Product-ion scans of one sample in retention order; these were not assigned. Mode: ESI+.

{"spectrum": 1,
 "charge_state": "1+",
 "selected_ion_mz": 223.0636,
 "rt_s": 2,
 "peak_list": [[52.2223,146],[56.6774,156],[60.6453,157],[66.2239,157],[68.7939,163],[93.5493,155],[95.7269,166],[140.7894,193],[142.9150,160],[147.4508,158],[148.4632,171],[153.8269,163],[163.5654,164],[173.5180,355],[173.5266,556],[209.0132,999]]}

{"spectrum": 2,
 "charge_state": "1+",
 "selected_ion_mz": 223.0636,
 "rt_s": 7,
 "peak_list": [[52.3461,181],[56.8227,180],[63.6371,185],[72.4326,174],[128.9584,200],[139.5915,209],[173.5199,999],[173.5274,222],[179.6323,197]]}

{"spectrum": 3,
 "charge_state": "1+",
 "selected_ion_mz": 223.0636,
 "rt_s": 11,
 "peak_list": [[54.0610,198],[82.8998,193],[108.0716,184],[144.8282,200],[209.0133,999]]}

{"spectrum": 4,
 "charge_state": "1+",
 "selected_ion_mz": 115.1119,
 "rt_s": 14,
 "peak_list": [[60.9676,53],[81.0011,68],[90.9486,291],[91.0583,999],[95.0167,102],[102.0497,55],[108.9585,61]]}

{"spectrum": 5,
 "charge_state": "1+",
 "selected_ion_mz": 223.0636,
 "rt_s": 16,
 "peak_list": [[54.9420,189],[56.0007,174],[91.0581,224],[137.1682,205],[162.0335,180],[209.0033,184],[209.0138,999]]}

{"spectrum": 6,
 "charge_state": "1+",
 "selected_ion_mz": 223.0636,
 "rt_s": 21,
 "peak_list": [[76.7337,171],[91.0579,221],[137.7642,167],[173.5187,437],[173.5274,326],[209.0135,999],[210.2443,149],[220.2846,167]]}

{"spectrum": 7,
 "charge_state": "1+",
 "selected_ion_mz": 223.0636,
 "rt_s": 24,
 "peak_list": [[61.8885,369],[67.9951,401],[70.9381,380],[91.0581,470],[92.8753,526],[106.9889,392],[208.7774,417],[209.0133,999]]}

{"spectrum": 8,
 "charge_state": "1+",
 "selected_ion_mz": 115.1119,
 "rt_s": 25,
 "peak_list": [[57.0540,58],[63.9207,53],[81.0009,113],[82.9071,54],[90.9484,109],[91.0582,999],[95.0166,110],[96.9958,77],[105.0074,52]]}

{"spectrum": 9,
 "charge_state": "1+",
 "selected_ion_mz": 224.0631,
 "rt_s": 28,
 "peak_list": [[74.0586,462],[75.9225,461],[136.9854,541],[209.0126,999],[216.8867,516]]}

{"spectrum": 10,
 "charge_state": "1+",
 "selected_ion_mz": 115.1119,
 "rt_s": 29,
 "peak_list": [[90.9483,113],[91.0577,999],[92.0581,45],[93.0579,44],[95.0165,66],[96.8788,45],[96.9960,119],[106.1078,56]]}

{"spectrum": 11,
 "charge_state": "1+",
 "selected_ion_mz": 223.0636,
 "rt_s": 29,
 "peak_list": [[55.0614,207],[84.9605,979],[127.0374,186],[201.8435,242],[209.0135,999]]}

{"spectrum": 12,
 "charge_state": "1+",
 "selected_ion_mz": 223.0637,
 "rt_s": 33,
 "peak_list": [[84.9603,425],[93.0984,192],[94.0194,220],[100.8667,193],[148.8999,259],[175.8808,226],[209.0131,999]]}

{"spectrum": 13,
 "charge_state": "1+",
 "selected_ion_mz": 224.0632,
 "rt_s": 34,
 "peak_list": [[52.4477,86],[52.4719,100],[52.6218,88],[75.2993,98],[87.2709,96],[96.3392,94],[102.8594,106],[106.3688,114],[107.7448,93],[173.5216,999],[209.0134,186]]}

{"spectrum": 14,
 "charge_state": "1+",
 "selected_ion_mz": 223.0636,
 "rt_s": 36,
 "peak_list": [[70.9500,403],[88.0671,485],[209.0135,999],[210.1477,524]]}

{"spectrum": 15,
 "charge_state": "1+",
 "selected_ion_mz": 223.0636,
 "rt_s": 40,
 "peak_list": [[98.1158,413],[115.9810,432],[149.0248,647],[209.0128,999]]}

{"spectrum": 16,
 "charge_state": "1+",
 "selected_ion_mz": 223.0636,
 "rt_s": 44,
 "peak_list": [[61.0315,296],[130.9936,288],[167.0736,313],[198.0925,284],[209.0128,999]]}

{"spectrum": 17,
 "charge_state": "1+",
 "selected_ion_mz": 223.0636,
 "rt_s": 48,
 "peak_list": [[131.8764,183],[205.9932,161],[209.0032,200],[209.0133,999],[211.7829,188]]}

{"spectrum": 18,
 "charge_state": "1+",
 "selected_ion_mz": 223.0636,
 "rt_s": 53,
 "peak_list": [[61.9838,315],[129.8904,329],[170.8578,339],[209.0126,999]]}

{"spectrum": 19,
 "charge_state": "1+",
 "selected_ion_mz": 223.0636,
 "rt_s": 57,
 "peak_list": [[53.7304,197],[56.0766,213],[59.5405,217],[68.4218,193],[173.5181,812],[173.5273,867],[209.0139,999]]}

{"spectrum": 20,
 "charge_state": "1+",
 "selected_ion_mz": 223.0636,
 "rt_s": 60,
 "peak_list": [[51.0738,746],[53.0199,665],[83.9275,707],[99.9146,759],[174.0110,731],[174.0500,871],[181.1303,724],[217.8317,999]]}

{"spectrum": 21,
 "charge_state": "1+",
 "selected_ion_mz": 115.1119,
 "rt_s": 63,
 "peak_list": [[90.9485,126],[91.0582,999],[93.0444,55],[95.0166,101],[96.9958,70],[97.1013,55]]}

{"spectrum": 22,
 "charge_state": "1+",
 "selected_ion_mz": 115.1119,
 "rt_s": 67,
 "peak_list": [[81.0010,62],[90.9483,134],[91.0582,999],[92.0575,56],[96.9958,109],[107.0005,59]]}

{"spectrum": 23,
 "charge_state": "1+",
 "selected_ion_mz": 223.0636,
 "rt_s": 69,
 "peak_list": [[68.9519,168],[68.9819,196],[74.0544,222],[190.8633,208],[190.8733,254],[191.2475,187],[209.0132,999]]}

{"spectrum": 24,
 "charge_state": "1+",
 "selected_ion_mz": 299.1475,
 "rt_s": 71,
 "peak_list": [[122.0976,61],[130.9395,317],[150.0777,999],[163.9975,58],[176.8190,54],[182.7843,60],[214.9590,59],[283.0320,82],[285.0300,79]]}

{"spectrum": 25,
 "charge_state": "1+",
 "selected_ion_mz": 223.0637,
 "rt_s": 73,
 "peak_list": [[57.9822,248],[65.9423,229],[70.0837,229],[98.0135,243],[169.7943,254],[209.0137,999]]}

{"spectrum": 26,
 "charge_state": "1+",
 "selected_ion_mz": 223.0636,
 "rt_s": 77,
 "peak_list": [[55.8754,76],[64.5564,64],[64.6838,66],[66.2579,73],[69.0327,65],[69.3906,64],[71.1847,65],[97.2786,66],[134.3181,68],[157.7116,70],[173.5211,999],[209.0131,284]]}

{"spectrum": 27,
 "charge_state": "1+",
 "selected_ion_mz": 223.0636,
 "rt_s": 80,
 "peak_list": [[56.0881,227],[111.9806,229],[209.0133,999],[215.7533,240]]}

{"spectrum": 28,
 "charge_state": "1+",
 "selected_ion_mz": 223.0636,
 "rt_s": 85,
 "peak_list": [[149.0246,496],[159.8822,422],[180.1362,446],[209.0128,999]]}

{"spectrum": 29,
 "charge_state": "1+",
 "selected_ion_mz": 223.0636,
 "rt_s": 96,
 "peak_list": [[53.0633,100],[59.3864,95],[71.3017,93],[77.7864,103],[89.7752,110],[130.2517,110],[137.5864,121],[173.5243,999]]}

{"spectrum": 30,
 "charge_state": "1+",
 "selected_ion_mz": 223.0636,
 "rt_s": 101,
 "peak_list": [[57.9823,240],[111.9749,204],[165.1567,206],[209.0135,999]]}

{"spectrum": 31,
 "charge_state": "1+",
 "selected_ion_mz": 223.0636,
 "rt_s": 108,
 "peak_list": [[61.0129,218],[149.0250,229],[190.2450,194],[209.0132,999],[212.1501,238]]}

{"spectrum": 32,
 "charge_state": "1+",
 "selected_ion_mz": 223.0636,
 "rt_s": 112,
 "peak_list": [[86.9102,212],[101.9137,213],[162.1732,201],[168.8012,276],[190.1006,226],[209.0135,999]]}

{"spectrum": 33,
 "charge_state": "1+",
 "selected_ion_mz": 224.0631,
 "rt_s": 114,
 "peak_list": [[51.8454,113],[58.1747,114],[61.6259,121],[70.5329,131],[71.4099,121],[86.7211,114],[89.4202,123],[132.0168,121],[140.5809,139],[146.3555,135],[156.6210,126],[158.6404,119],[173.5228,999],[209.0132,499]]}

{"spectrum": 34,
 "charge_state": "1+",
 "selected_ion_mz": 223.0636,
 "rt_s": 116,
 "peak_list": [[51.1596,147],[91.0583,169],[95.9037,161],[165.2742,139],[167.0953,150],[173.5255,999],[183.5698,141]]}

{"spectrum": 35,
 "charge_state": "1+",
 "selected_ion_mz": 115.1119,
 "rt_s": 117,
 "peak_list": [[51.8944,41],[74.9461,52],[81.0008,99],[90.9486,103],[91.0576,999],[95.0164,78],[96.9958,60],[108.9591,64],[109.0807,45]]}

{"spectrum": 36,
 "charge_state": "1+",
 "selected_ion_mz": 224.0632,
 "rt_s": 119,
 "peak_list": [[55.0499,288],[92.8904,251],[137.0365,272],[177.9569,336],[182.7856,315],[195.1322,301],[208.8620,340],[209.0134,999]]}

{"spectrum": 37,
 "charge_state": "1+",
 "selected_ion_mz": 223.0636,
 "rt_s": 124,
 "peak_list": [[70.0987,251],[77.0251,248],[79.0730,278],[93.8931,250],[209.0126,999]]}

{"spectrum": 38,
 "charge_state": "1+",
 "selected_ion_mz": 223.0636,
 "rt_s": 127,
 "peak_list": [[54.3761,168],[81.8647,154],[82.1600,175],[91.0579,287],[123.3705,158],[131.8209,158],[137.6756,208],[138.5398,195],[149.4328,187],[173.5232,999],[185.4790,162]]}

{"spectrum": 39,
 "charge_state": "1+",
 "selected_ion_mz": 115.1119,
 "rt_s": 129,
 "peak_list": [[81.0009,87],[90.9485,245],[91.0576,999],[95.0164,101],[96.9958,86],[108.9590,80]]}

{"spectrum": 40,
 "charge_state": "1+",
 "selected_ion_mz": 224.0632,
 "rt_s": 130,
 "peak_list": [[50.0298,937],[53.0336,999],[56.9689,871],[79.0792,859],[97.9240,878],[107.9611,986],[157.1744,914],[209.0126,925]]}

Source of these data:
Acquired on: Thermo Fusion
This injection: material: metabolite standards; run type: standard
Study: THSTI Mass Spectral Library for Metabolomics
